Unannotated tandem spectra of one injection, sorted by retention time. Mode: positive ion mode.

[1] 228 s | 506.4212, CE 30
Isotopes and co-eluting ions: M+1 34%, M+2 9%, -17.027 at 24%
m/z, RelativeIntensity (%)
88.112, 100
88.076, 3

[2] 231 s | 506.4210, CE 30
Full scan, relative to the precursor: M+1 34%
m/z, RelativeIntensity (%)
88.112, 100
88.076, 3

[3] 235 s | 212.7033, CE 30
m/z, RelativeIntensity (%)
152.301, 90
149.201, 85
142.368, 89
104.387, 100
104.380, 82

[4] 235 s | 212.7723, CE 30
m/z, RelativeIntensity (%)
148.008, 100
120.647, 97
114.854, 86
112.649, 85
75.554, 83

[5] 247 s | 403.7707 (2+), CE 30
m/z, RelativeIntensity (%)
405.301, 18
349.275, 30
333.763, 26
333.261, 100
331.264, 16
261.222, 17
247.206, 6
203.154, 7
179.143, 11
121.102, 8
107.086, 6
95.086, 8
93.070, 8
81.070, 8

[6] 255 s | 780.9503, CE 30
m/z, RelativeIntensity (%)
184.074, 100
125.000, 6
104.107, 1
86.097, 11

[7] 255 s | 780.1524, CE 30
m/z, RelativeIntensity (%)
184.074, 100
125.000, 6
86.097, 11

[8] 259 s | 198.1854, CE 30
m/z, RelativeIntensity (%)
198.186, 100
197.967, 1

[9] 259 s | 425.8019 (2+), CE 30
m/z, RelativeIntensity (%)
668.533, 3
667.530, 9
425.801, 8
388.294, 2
387.289, 9
331.263, 8
185.077, 3
184.074, 100
179.143, 2
175.148, 4
125.000, 4
95.086, 3
86.097, 10
81.070, 3

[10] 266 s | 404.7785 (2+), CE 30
m/z, RelativeIntensity (%)
349.274, 28
334.770, 26
334.269, 100
331.263, 15
306.279, 4
261.222, 15
247.206, 6
203.154, 6
179.143, 9
166.136, 4
123.117, 4
109.101, 4
95.086, 9
81.070, 11

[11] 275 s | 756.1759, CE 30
m/z, RelativeIntensity (%)
184.074, 100
125.000, 6
104.107, 1
86.097, 12

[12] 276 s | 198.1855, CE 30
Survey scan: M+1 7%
m/z, RelativeIntensity (%)
198.186, 100
97.101, 1
83.086, 1

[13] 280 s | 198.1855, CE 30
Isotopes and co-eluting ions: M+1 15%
m/z, RelativeIntensity (%)
198.186, 100
97.101, 1
83.085, 1

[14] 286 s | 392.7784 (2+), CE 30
m/z, RelativeIntensity (%)
405.300, 18
349.274, 23
331.264, 16
322.770, 26
322.269, 100
261.222, 16
247.206, 6
203.154, 5
179.143, 9
150.027, 6
149.024, 11
95.086, 7
85.101, 5
71.086, 9

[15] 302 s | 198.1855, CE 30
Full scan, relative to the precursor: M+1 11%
m/z, RelativeIntensity (%)
198.186, 100
97.101, 1
83.086, 1

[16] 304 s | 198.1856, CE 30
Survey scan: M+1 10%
m/z, RelativeIntensity (%)
198.186, 100
97.101, 1
83.086, 1

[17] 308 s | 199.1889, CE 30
m/z, RelativeIntensity (%)
199.189, 100
74.097, 2

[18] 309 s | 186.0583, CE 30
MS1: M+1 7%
m/z, RelativeIntensity (%)
186.058, 100
168.048, 2
106.065, 6
93.057, 1

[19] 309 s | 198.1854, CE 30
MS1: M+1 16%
m/z, RelativeIntensity (%)
198.186, 100
83.086, 1

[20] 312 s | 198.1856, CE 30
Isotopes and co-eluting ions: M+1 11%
m/z, RelativeIntensity (%)
198.186, 100
97.101, 1
83.086, 1

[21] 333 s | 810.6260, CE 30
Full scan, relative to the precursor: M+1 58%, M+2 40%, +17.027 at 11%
m/z, RelativeIntensity (%)
751.513, 1
146.982, 2
88.112, 100

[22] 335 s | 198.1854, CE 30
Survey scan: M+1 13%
m/z, RelativeIntensity (%)
198.186, 100
97.101, 1
83.086, 1

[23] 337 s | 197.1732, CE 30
m/z, RelativeIntensity (%)
197.173, 100
179.106, 1

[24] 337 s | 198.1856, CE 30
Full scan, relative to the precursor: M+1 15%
m/z, RelativeIntensity (%)
198.186, 100
83.086, 1

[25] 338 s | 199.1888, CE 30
m/z, RelativeIntensity (%)
199.189, 100
74.097, 2

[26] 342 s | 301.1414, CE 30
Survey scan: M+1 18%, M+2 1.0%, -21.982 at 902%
m/z, RelativeIntensity (%)
301.143, 100

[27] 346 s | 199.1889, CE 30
m/z, RelativeIntensity (%)
199.189, 100
100.076, 1
83.086, 1
74.097, 2

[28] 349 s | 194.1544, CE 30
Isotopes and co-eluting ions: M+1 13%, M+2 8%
m/z, RelativeIntensity (%)
194.154, 100
135.044, 3
129.073, 2
104.071, 3
98.060, 1

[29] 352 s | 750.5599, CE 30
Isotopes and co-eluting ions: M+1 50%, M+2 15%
m/z, RelativeIntensity (%)
151.076, 5
88.112, 100

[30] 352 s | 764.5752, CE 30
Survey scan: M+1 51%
m/z, RelativeIntensity (%)
102.128, 100

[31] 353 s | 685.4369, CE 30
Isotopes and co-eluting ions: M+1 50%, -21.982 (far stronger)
m/z, RelativeIntensity (%)
685.437, 100
670.414, 1

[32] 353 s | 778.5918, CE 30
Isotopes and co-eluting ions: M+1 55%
m/z, RelativeIntensity (%)
116.143, 100
74.097, 7

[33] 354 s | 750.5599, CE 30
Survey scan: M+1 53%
m/z, RelativeIntensity (%)
88.112, 100

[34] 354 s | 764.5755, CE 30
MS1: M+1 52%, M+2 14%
m/z, RelativeIntensity (%)
102.128, 100

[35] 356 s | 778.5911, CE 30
m/z, RelativeIntensity (%)
184.074, 4
116.144, 100
74.097, 7

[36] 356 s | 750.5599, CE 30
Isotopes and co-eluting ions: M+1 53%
m/z, RelativeIntensity (%)
88.112, 100

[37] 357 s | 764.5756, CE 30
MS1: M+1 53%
m/z, RelativeIntensity (%)
102.128, 100

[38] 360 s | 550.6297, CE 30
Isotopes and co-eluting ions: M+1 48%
m/z, RelativeIntensity (%)
550.629, 100
298.347, 3

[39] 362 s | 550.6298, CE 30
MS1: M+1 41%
m/z, RelativeIntensity (%)
550.629, 100
298.347, 3
137.650, 1

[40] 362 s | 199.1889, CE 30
m/z, RelativeIntensity (%)
199.189, 100
100.076, 1
74.097, 2

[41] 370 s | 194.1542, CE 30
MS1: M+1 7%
m/z, RelativeIntensity (%)
194.154, 100
135.044, 3
129.073, 1
104.071, 2
98.060, 1

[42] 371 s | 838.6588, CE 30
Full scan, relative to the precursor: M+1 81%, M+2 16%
m/z, RelativeIntensity (%)
88.112, 100

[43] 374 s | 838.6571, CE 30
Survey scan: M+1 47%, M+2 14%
m/z, RelativeIntensity (%)
88.112, 100

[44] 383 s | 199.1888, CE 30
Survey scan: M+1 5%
m/z, RelativeIntensity (%)
199.189, 100
74.097, 2

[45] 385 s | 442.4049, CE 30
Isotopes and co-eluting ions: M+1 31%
m/z, RelativeIntensity (%)
442.405, 100
110.596, 1

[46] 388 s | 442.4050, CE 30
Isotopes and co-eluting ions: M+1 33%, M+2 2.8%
m/z, RelativeIntensity (%)
442.405, 100
427.171, 1

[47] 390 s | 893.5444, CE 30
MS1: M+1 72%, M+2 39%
m/z, RelativeIntensity (%)
893.551, 1
615.245, 32
614.238, 86
587.251, 2
583.218, 2
582.211, 2
555.225, 100
539.235, 2
527.235, 1
514.223, 1
513.214, 1
482.193, 5
481.188, 19
455.208, 3

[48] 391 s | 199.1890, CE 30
m/z, RelativeIntensity (%)
199.189, 100
100.076, 1
74.097, 2

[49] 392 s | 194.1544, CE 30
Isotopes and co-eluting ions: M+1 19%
m/z, RelativeIntensity (%)
194.154, 100
135.044, 3
129.073, 1
104.071, 3
98.060, 1

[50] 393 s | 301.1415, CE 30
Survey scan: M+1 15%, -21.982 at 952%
m/z, RelativeIntensity (%)
301.142, 100

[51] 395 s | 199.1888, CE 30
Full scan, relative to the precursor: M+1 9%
m/z, RelativeIntensity (%)
199.189, 100
100.076, 1
74.096, 2

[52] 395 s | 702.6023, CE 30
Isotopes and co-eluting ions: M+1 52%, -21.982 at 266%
m/z, RelativeIntensity (%)
702.602, 100
184.074, 1
78.069, 2
78.063, 3

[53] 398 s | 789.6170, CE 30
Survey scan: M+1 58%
m/z, RelativeIntensity (%)
789.616, 100
639.548, 1
184.074, 1

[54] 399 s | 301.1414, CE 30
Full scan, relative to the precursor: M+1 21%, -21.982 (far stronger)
m/z, RelativeIntensity (%)
301.143, 100

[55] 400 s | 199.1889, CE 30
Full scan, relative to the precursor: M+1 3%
m/z, RelativeIntensity (%)
199.189, 100
74.097, 1

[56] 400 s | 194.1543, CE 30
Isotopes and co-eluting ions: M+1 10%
m/z, RelativeIntensity (%)
194.154, 100
135.044, 3
129.073, 1
104.071, 4
98.060, 1

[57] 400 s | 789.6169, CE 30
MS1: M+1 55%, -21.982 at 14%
m/z, RelativeIntensity (%)
789.616, 100
639.550, 1

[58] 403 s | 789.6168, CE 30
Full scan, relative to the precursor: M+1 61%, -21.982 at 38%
m/z, RelativeIntensity (%)
789.616, 100
639.549, 1
197.394, 1
87.738, 1
87.731, 3

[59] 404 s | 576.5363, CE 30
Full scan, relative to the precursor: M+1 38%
m/z, RelativeIntensity (%)
354.814, 68
257.228, 62
219.225, 91
95.085, 71
85.102, 48
81.070, 100

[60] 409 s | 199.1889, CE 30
m/z, RelativeIntensity (%)
199.189, 100
100.076, 1
74.097, 1

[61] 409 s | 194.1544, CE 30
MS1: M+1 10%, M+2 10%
m/z, RelativeIntensity (%)
194.154, 100
135.044, 3
129.073, 1
104.071, 3
98.060, 1

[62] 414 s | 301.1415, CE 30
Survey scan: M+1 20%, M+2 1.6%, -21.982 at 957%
m/z, RelativeIntensity (%)
301.142, 100
106.065, 1

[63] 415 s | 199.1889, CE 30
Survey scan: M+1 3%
m/z, RelativeIntensity (%)
199.189, 100
74.097, 1

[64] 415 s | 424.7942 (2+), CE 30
m/z, RelativeIntensity (%)
666.516, 2
665.514, 10
424.796, 6
387.289, 10
331.263, 10
184.074, 100
179.143, 3
175.148, 4
125.000, 4
107.086, 2
95.086, 2
93.070, 2
86.097, 9
81.070, 3

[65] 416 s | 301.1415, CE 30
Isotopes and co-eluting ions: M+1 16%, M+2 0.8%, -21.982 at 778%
m/z, RelativeIntensity (%)
301.142, 100
106.065, 1

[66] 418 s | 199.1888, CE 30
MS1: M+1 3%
m/z, RelativeIntensity (%)
199.189, 100
74.097, 2

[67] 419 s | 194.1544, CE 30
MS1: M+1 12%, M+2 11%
m/z, RelativeIntensity (%)
194.154, 100
135.044, 3
129.073, 1
104.071, 3
98.060, 1

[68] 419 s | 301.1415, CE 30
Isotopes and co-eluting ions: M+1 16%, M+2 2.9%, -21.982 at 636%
m/z, RelativeIntensity (%)
301.142, 100

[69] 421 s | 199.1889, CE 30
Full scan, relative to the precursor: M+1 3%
m/z, RelativeIntensity (%)
199.189, 100
74.097, 2

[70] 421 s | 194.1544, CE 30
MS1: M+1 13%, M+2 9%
m/z, RelativeIntensity (%)
194.154, 100
135.044, 3
129.073, 1
104.071, 3
98.060, 2

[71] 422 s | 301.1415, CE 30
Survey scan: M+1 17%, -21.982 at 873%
m/z, RelativeIntensity (%)
301.142, 100
106.065, 1

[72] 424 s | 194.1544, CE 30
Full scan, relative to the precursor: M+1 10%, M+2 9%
m/z, RelativeIntensity (%)
194.154, 100
135.044, 3
129.073, 2
104.071, 4
98.060, 1

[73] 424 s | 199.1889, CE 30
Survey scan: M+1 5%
m/z, RelativeIntensity (%)
199.189, 100
100.076, 1
74.097, 1

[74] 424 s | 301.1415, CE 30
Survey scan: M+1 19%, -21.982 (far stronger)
m/z, RelativeIntensity (%)
301.143, 100
106.065, 1

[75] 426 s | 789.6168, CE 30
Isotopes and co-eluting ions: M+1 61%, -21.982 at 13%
m/z, RelativeIntensity (%)
789.616, 100
197.394, 1
184.075, 1
87.738, 1
87.731, 3

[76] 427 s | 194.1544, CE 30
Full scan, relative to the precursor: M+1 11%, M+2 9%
m/z, RelativeIntensity (%)
194.154, 100
135.044, 2
129.073, 1
104.071, 3
98.060, 1

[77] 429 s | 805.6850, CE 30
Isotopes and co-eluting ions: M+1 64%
m/z, RelativeIntensity (%)
805.686, 100
787.596, 1
201.411, 1
89.524, 1
89.517, 4

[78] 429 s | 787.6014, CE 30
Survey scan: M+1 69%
m/z, RelativeIntensity (%)
787.601, 100
196.891, 1
184.074, 2
151.075, 1

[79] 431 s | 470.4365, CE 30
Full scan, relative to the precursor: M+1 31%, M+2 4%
m/z, RelativeIntensity (%)
470.436, 100
117.603, 1

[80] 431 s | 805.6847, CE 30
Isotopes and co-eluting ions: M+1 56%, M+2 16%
m/z, RelativeIntensity (%)
805.686, 100
201.411, 1
89.524, 1
89.516, 3

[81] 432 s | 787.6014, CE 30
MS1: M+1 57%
m/z, RelativeIntensity (%)
787.601, 100
196.890, 1
184.074, 1

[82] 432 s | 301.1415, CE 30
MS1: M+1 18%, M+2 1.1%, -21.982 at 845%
m/z, RelativeIntensity (%)
301.142, 100
106.065, 1

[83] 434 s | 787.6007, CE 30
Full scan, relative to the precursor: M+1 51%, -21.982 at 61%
m/z, RelativeIntensity (%)
787.601, 100
196.890, 1
184.074, 1

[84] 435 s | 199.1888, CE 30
m/z, RelativeIntensity (%)
199.189, 100
100.076, 1
74.096, 1

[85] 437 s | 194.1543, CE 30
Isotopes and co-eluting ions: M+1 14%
m/z, RelativeIntensity (%)
194.154, 100
135.044, 3
104.071, 2
98.060, 1

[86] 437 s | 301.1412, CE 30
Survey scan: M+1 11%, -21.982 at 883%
m/z, RelativeIntensity (%)
301.142, 100
218.136, 1

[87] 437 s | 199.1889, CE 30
m/z, RelativeIntensity (%)
199.189, 100
74.097, 2

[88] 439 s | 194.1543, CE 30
m/z, RelativeIntensity (%)
194.154, 100
135.044, 3
129.073, 1
104.071, 3
98.060, 1

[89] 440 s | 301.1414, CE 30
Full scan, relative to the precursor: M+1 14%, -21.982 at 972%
m/z, RelativeIntensity (%)
301.142, 100
218.149, 1

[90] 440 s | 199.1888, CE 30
m/z, RelativeIntensity (%)
199.189, 100
74.097, 2

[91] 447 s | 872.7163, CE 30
m/z, RelativeIntensity (%)
710.666, 1
692.656, 3
594.279, 100
593.275, 86
592.269, 17
534.259, 40
533.255, 26
520.244, 2
519.240, 1
462.238, 1
461.229, 2
460.223, 5
459.219, 3
96.948, 1

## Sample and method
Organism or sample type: Arabidopsis thaliana
Acquired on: Thermo Q Exactive HF hybrid Orbitrap
This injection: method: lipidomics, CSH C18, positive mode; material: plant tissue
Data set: Arabidopsis Nit1 knockout metabolomics
